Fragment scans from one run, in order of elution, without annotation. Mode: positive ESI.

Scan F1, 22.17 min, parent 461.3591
strong (>30%): 418.3661 443.4448 444.3450 452.9026
medium (5-30%): 155.1863 255.2971 335.4078 339.2872 348.4307 373.4211 374.4034 376.4374 385.3949 401.3157 403.3326 405.3169 415.2473 416.4395 417.3917 425.5024 429.2040 445.0961

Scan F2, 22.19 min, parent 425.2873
strong (>30%): 365.3350 407.3892 408.4416
medium (5-30%): 193.1948 223.1177 226.2703 243.2625 303.3607 313.2635 319.0987 323.3879 324.3236 347.3031 366.3707 367.3345 368.2646 369.4048 379.4465 380.3246 382.2640 389.3831 416.3028

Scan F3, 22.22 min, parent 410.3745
strong (>30%): 130.0079 350.3173 393.3337
medium (5-30%): 121.1194 236.1876 257.2929 261.2678 325.3047 326.2278 336.2896 351.3946 352.3988 353.2055 354.2836 365.3641 369.2631 375.3803 383.3167 394.0218
weak (<5%): 215.1089 294.2946 355.3163

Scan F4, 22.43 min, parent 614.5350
strong (>30%): 475.4066 502.4306
medium (5-30%): 460.4295 501.4890 503.4239
weak (<5%): 139.9979 348.2288 363.3131 389.2992 461.4295 476.5178 542.5804 596.6176 597.4941 599.5425

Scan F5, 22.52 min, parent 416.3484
strong (>30%): 361.2934 371.3351 398.4219 399.3584
medium (5-30%): 245.2533 250.2722 253.2263 256.0115 281.3424 295.2538 314.2402 319.1216 331.2725 353.4154 356.1680 357.1891 358.3949 360.2856 373.2789 384.3141 400.2399 408.3811

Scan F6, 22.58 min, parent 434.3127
strong (>30%): 323.0389 376.3988 389.2459 416.4289 417.3752
medium (5-30%): 101.0503 211.1032 290.8974 308.3068 318.3126 321.1006 323.9540 325.2232 346.3110 349.1626 350.0526 374.4081 375.4527 378.4632 390.3514 411.4000 423.8243

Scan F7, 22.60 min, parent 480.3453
strong (>30%): 240.0398 462.3495 463.3722 474.8786
medium (5-30%): 104.1215 125.0341 181.0502 255.1866 339.3050 395.2011 400.1200 406.6844 417.3833 420.4839 422.4302 423.2930 434.4494 435.3933 444.3020 445.4453 448.4243 469.2674

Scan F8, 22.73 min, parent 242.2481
strong (>30%): 199.1498 200.1289 224.1412 225.1266
medium (5-30%): 124.0308 130.0514 138.0967 144.9160 166.2161 168.1761 169.2026 181.9482 182.9715 184.1296 186.8329 197.1614 201.1162 206.1826 214.2458
weak (<5%): 88.0169 116.0005 196.2140

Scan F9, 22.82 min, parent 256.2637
strong (>30%): 196.1861 214.0636 238.1875 239.1968
medium (5-30%): 98.0716 111.0857 128.9417 156.2013 160.2086 167.1313 169.8684 186.2077 195.1740 197.0399 201.0898 213.1377 220.2526 240.1459
weak (<5%): 178.1296 200.0998 211.1906 225.9624

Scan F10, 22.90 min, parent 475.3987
strong (>30%): 363.2875
medium (5-30%): 321.2834 364.3696 403.4157 419.2204 457.4090 460.4482 461.5163
weak (<5%): 209.2216 322.2637 376.2716 389.8013 404.4904 420.0475 433.4469 439.4022 458.4380 459.4454

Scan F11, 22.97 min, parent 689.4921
strong (>30%): 680.9532 681.6215
medium (5-30%): 313.3354 363.9781 569.0085 637.3329 672.0475 672.7479
weak (<5%): 176.9169 221.1703 265.1918 273.7301 319.7311 342.0466 353.1833 357.3330 385.9944 571.3083 606.3665 614.9034 615.5519 659.6368

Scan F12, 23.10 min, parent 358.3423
strong (>30%): 303.1147 340.3975 341.2077 358.3477
medium (5-30%): 125.1237 138.1437 169.8517 191.1216 233.2107 259.2775 263.2082 276.1288 277.2969 284.2642 295.3447 299.7958 301.1198 313.2727 314.2137 323.4011 330.3930 342.3593

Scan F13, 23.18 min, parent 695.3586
strong (>30%): 637.4915 639.4506 677.4217 678.5231
medium (5-30%): 369.4019 460.5386 503.3663 513.4997 561.3354 571.5348 595.5914 597.5293 610.4670 611.3115 613.3712 619.5864 634.4374 635.4482 660.4609 664.5091 665.5275 682.0038

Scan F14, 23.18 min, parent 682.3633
strong (>30%): 581.2423 637.3053
medium (5-30%): 525.1801
weak (<5%): 393.0862

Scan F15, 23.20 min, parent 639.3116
strong (>30%): 583.2481
medium (5-30%): 394.0894 395.0912 526.1838 527.1859 582.2455 639.3113
weak (<5%): 337.0235 338.0267 339.0277 393.0859 470.1209 471.1233 525.1786 581.2419

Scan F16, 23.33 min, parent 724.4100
strong (>30%): 626.6808 637.4382 664.3374 716.3391
medium (5-30%): 389.4281 456.4966 517.4572 557.6352 590.9391 599.5883 600.8326 625.5092 636.5156 639.5912 649.7327 657.7283 666.5480 675.5244 689.7269 690.7338 706.6802 707.6503

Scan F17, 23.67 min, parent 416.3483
strong (>30%): 283.2628 398.3228 399.3826
medium (5-30%): 254.2765 284.2230 290.1966 297.3022 329.0891 331.3051 338.3928 339.2552 340.2196 347.2915 352.3117 353.2764 356.2923 359.2774 360.2164 361.7350 370.6897 381.3499 407.8490

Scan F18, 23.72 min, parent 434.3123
strong (>30%): 291.1837 416.3998 417.3855
medium (5-30%): 273.1870 308.3242 321.1979 323.0227 349.9460 361.3546 378.4312 389.3948 399.3396
weak (<5%): 313.2762 324.9918 352.7297 360.4195 371.2195 372.3812 374.3287 391.2869 406.4766 418.0588

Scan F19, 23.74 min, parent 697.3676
strong (>30%): 637.5058
medium (5-30%): 323.3963 595.6713 596.5565 599.6512 610.6037 638.4003 665.6147 679.6814 680.5768
weak (<5%): 283.1703 333.3908 376.3159 503.6020 525.6201 573.6142 609.6234 623.5944 653.2891 661.4494 663.6587 689.1996

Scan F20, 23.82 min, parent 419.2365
strong (>30%): 116.9910 221.0923 297.1738
medium (5-30%): 193.0699 219.1660 363.1986 401.3803
weak (<5%): 121.0524 167.0966 181.1748 195.0934 245.2222 275.2315 297.9670 323.3219 341.2216 345.1901 359.2099 374.3392

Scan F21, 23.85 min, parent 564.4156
strong (>30%): 480.4334 508.4640
medium (5-30%): 481.4300 509.4515 546.5613 547.4506
weak (<5%): 292.3260 364.3950 424.4892 462.4529 504.4289 505.4045 506.4308 519.6205

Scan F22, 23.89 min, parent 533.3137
strong (>30%): 515.4852 516.4441
medium (5-30%): 271.1972 339.2516 378.4024 379.2390 392.4102 407.3883 411.3000 413.7349 420.4747 421.4407 446.5225 448.2124 459.4581 461.5150 473.4287 475.5607 481.8559 487.4460 497.3474 524.9833

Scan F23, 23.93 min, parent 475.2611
strong (>30%): 345.1248 363.1357 401.1872 419.1979
medium (5-30%): 289.0624 307.0732 363.2740
weak (<5%): 104.9539 128.9538 179.1086 209.1495 227.9968 239.1637 269.0944 321.2722 348.3578 457.2491 475.2573

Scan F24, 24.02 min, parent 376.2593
strong (>30%): 376.2594
weak (<5%): 113.0595 128.9535 131.0702 293.1863

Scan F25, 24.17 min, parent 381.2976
strong (>30%): 363.3529
medium (5-30%): 112.9327 126.9583 277.3079 291.3326 307.3366 319.3833 321.3071 323.3771 335.3844 364.3285
weak (<5%): 140.1522 151.1185 183.2142 211.1925 235.1881 279.2315 297.1783 325.2932 333.3608 339.2899 350.3993

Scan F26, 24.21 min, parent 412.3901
strong (>30%): 128.9528 301.1427 352.3209 394.3671
medium (5-30%): 123.1167 232.0636 257.1619 308.3640

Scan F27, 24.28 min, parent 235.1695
strong (>30%): 118.1192 217.1317
medium (5-30%): 109.1443 133.1219 137.0700 165.2111 179.0606 189.2003 193.1405 219.0702
weak (<5%): 68.9463 107.0849 113.0354 120.9246 132.1066 141.0993 149.0864 151.1254 157.1242 199.0824 216.2528 218.1868

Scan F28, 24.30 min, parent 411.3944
strong (>30%): 393.2689 394.4259
medium (5-30%): 167.1392 187.0964 221.1975 285.2648 291.1403 309.1238 326.0562 327.0728 337.2874 348.9309 351.4031 352.4261 353.8003 355.2575 365.4073 369.1640 375.3084 379.1878 381.4240 383.3601

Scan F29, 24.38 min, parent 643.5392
strong (>30%): 460.4987 504.5853 531.5276 615.6814
medium (5-30%): 138.1378 311.3114 348.3991 461.5123 530.4496 598.5054 616.9410 625.6130 626.6521
weak (<5%): 439.4200 485.5169 487.5202 499.5444 503.6804 532.4324 555.3167 583.6401 599.2812

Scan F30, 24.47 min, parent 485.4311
strong (>30%): 112.8942 124.1183 128.9541 403.2213 405.8481 452.8233

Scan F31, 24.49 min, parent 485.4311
strong (>30%): 401.1995 427.5157 441.4607 467.3844 468.4149
medium (5-30%): 281.3514 325.3347 359.2491 360.3396 363.2522 369.2187 373.3850 383.3298 400.3063 411.3908 412.2321 425.3569 429.3823 443.4104 444.2997 450.5031 476.9369

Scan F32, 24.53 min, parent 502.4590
strong (>30%): 363.3767 390.3671
medium (5-30%): 140.0489 389.3890
weak (<5%): 251.2137 277.2294 391.2201 485.5103

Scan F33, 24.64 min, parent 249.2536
strong (>30%): 118.1165 132.0774
medium (5-30%): 176.0649 179.1052 193.1291 231.2129 232.1009
weak (<5%): 95.1305 121.0172 135.0295 136.0199 147.1850 150.1604 161.0983 163.1705 164.9948 166.9376 175.1398 177.1050 189.2289 208.9691 221.1907

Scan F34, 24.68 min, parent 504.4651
strong (>30%): 364.4333 390.4181 391.3926 392.3898
medium (5-30%): 140.1203 363.4222 365.4120 419.4723 443.3555 459.5061 461.3657 486.5792 487.4968
weak (<5%): 141.1228 251.1913 252.2044 310.2543 334.7393 384.3683 393.4469 445.4502 462.4568

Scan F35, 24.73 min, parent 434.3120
strong (>30%): 323.0069 376.3636 399.3425 416.4156 417.4478
medium (5-30%): 221.2068 226.2679 236.0918 248.1538 277.1749 280.3496 320.9800 324.1564 325.0246 350.1328 352.3645 360.3407 374.3729 389.3448 393.3434 415.3161 425.8608

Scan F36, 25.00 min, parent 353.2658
strong (>30%): 95.0893 109.0761 123.0145 137.0040 151.0785 165.1153 191.2061 317.3229 335.3456
medium (5-30%): 83.0220 97.1148 111.0817 125.0636 127.0618 149.1245 207.1461 233.2604 247.2969 275.2852 293.3446 309.3346 336.3625

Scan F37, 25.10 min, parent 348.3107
strong (>30%): 97.0627 152.1464 162.0229 175.9315 186.0491 260.0356

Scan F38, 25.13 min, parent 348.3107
strong (>30%): 151.0926 152.0649 286.2729 295.3699 330.2998 331.2601
medium (5-30%): 109.1415 133.0729 134.1679 204.0859 235.2678 238.2386 247.1852 250.2381 257.3223 264.2396 278.3008 285.2453 288.1982 290.2992 312.3485 321.1913

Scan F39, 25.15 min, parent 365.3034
strong (>30%): 347.3116
medium (5-30%): 97.0379 109.1283 123.0905 193.1420 203.2202 205.1585 243.2765 277.3264 305.2603 309.3769 319.3322 337.3348
weak (<5%): 83.1163 137.1516 183.0844 197.2491 207.2011 223.1983 229.0331 237.2451 267.3373

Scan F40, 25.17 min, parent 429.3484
strong (>30%): 310.3148 318.9850 327.2726 341.0661 369.2306 373.3658 411.4000 412.3792
medium (5-30%): 209.0813 219.0766 295.2612 328.2943 342.1441 355.3298 359.1034 370.3129 371.1175 374.4547 384.4243 387.4117 393.3188 413.5031

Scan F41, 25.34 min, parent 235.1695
strong (>30%): 105.0668 118.0305 193.0333 217.1639
medium (5-30%): 109.1374 118.9932 151.0861 157.0424 165.1228 177.0258 179.2158 189.1922
weak (<5%): 97.0923 123.0110 131.0719 131.8744 137.0361 139.1063 153.1056 159.0569 212.1578 218.1344

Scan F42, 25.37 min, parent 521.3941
strong (>30%): 461.3557 503.4701 504.4703
medium (5-30%): 165.1036 283.3408 289.2325 297.2321 340.2658 409.4805 420.5123 425.2713 440.3330 443.4185 445.3752 462.4230 465.4898 468.4557 476.5816 485.5643 486.3897 489.5783 513.2323

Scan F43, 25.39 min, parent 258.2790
strong (>30%): 240.2378 241.1871
medium (5-30%): 90.1249 103.0974 132.0251 174.2021 183.1292 198.0091 223.1160 230.1585
weak (<5%): 108.0895 113.0999 128.0482 136.0662 181.1221 188.1599 200.9889 202.1662 214.8447 222.2574 242.3051

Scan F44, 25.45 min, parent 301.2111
strong (>30%): 149.1170 177.1775 189.2153 203.1641 213.0360 214.2489 217.1864 227.1780 240.2847 245.2914 259.1509
medium (5-30%): 131.0774 135.0338 145.1121 171.1784 173.1682 187.2280 199.1440 211.8410 243.1012 264.9092 282.3534

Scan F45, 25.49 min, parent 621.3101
strong (>30%): 565.3044 603.5933
medium (5-30%): 365.4399 386.3001 388.3756 465.9805 509.4174 526.2863 530.1384 556.3018 560.8575 561.6270 563.4085 566.3916 577.5377 585.0045 586.3215 602.9825 604.5705
weak (<5%): 409.9631 547.5787 614.0169

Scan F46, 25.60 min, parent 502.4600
strong (>30%): 363.2824 390.3444 502.4584
medium (5-30%): 140.0264 391.3839 484.4315 485.4153
weak (<5%): 251.1712 277.2374 329.3694 368.2412 377.2718 383.2659 418.2520 421.4967 439.3286 441.8536 444.3684 447.1186 457.3505 459.3391 467.5576

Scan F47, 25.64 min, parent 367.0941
strong (>30%): 309.0650 311.2604 340.1272 349.4235
medium (5-30%): 97.0368 109.0886 123.0562 151.1748 191.1599 195.1086 223.2178 267.3193 293.3035 297.3085 307.3248 308.3536 310.3637 331.4086 348.3631
weak (<5%): 137.0880 154.9566 339.1963

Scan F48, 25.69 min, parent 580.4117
strong (>30%): 496.3939
medium (5-30%): 301.2177 302.2058 497.3963 524.4131
weak (<5%): 376.3595 440.3507 478.4667 517.4300 520.4338 522.4967 525.4082 535.5207 562.4749 563.4744 571.6448

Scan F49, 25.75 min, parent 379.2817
strong (>30%): 323.3489 361.3508
medium (5-30%): 123.1321 191.2138 239.2580 281.3346 305.3659 319.1881 337.1213 343.4254 362.3669
weak (<5%): 109.1406 165.1758 209.1981 211.2330 219.2794 267.3086 295.1233 301.3086 304.2349 320.3265 335.1522

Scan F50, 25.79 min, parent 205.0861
strong (>30%): 109.0712 149.0717 163.1017 187.2115
medium (5-30%): 121.1139 134.0485 164.0084 177.1809 188.2055 190.2014
weak (<5%): 145.0928

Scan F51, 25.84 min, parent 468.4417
strong (>30%): 423.3835 451.3632
medium (5-30%): 405.4328 450.3512
weak (<5%): 128.8783 169.0422 213.0748 235.1087 267.2189 295.2906 366.3643 383.1937 384.0739 398.0823 408.4198 410.4198 425.0838 427.1258 433.4282 441.7419 459.4715 460.4516

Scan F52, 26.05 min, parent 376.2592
strong (>30%): 293.3029 321.2257 358.4183 359.2941
medium (5-30%): 140.1420 148.0247 153.1186 193.2110 205.2036 209.0797 247.2030 259.2595 291.0937 294.3133 296.3423 302.3491 313.2350 316.0563 331.3163 334.1675 340.2140 361.3317

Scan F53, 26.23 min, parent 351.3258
strong (>30%): 109.1008 293.2838 309.3152 351.3221
medium (5-30%): 95.0849 97.1008 111.1164 123.1169 128.9534 137.1323 144.1237 149.1328 151.1481 165.1635 186.9955 333.2335 333.2790 333.3137
weak (<5%): 93.1205 293.8252

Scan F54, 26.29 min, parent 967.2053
strong (>30%): 399.2904 464.1744 529.4702 645.7644 653.1899 681.4202 767.8544 811.4675 852.2586 861.6913 867.1299 877.7059 882.4829 885.8097 890.6971 907.6135 937.2885 949.7580
medium (5-30%): 689.2657 857.1020 922.8680 924.3389

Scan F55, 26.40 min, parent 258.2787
strong (>30%): 240.2856 241.2285
medium (5-30%): 83.1119 90.0572 156.1980 158.9570 163.9805 174.0233 193.9595 198.1663 200.1845 201.2574 212.8723 216.1133 222.0560 224.2024 230.1759
weak (<5%): 69.0118 162.1666 180.1759 229.2355

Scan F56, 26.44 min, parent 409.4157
strong (>30%): 140.0736 391.3734
medium (5-30%): 149.1245 287.1295 349.2444 353.3061 363.4313 364.3120 373.4499 392.3818
weak (<5%): 125.1103 135.0534 193.1746 195.1512 233.1310 250.2709 265.2107 275.2406 278.2909 309.3811 335.0031 377.3847

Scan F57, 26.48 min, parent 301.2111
strong (>30%): 301.2117
medium (5-30%): 175.1142 181.1379 217.2090 240.2105 243.2028 270.2042 283.2069 284.2361
weak (<5%): 134.9830 184.1740 199.2242 221.2677 227.2343 229.2094 245.2132 255.1103 257.2196 258.2338 259.2745 273.0606 292.1089

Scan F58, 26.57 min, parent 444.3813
strong (>30%): 325.4043 381.3318 426.3480 427.3993 429.2323
medium (5-30%): 166.0593 301.3040 311.3200 323.3024 327.2269 359.2347 360.0695 384.3387 386.2876 387.4031 388.6635 389.4615 398.4548 399.4465 400.3286 413.9937 428.0489

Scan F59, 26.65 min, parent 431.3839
strong (>30%): 173.0789 244.1613
medium (5-30%): 95.1111 149.1455 163.1800 191.1400 198.1238 208.2285 209.1622 226.1263 227.1466 228.1569 272.2040 320.9040 386.4673 413.4128
weak (<5%): 107.1264 131.1150 181.1056 318.9252 371.2955 431.3826

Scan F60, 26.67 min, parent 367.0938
strong (>30%): 123.0484 309.0352 349.3427
medium (5-30%): 95.0719 96.9535 109.0970 111.1223 137.1364 151.1760 171.1434 179.2244 223.2807 235.2857 241.2072 293.3342 307.3539 311.2848 321.3699 331.3851 339.4060 340.2189 350.3904

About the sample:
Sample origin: Homo sapiens
Instrument: LTQ Orbitrap Velos
Time: 0 h
Method: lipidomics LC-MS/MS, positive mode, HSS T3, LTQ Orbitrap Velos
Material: primary lung fibroblasts
Treatment: icMERS-CoV infection
Data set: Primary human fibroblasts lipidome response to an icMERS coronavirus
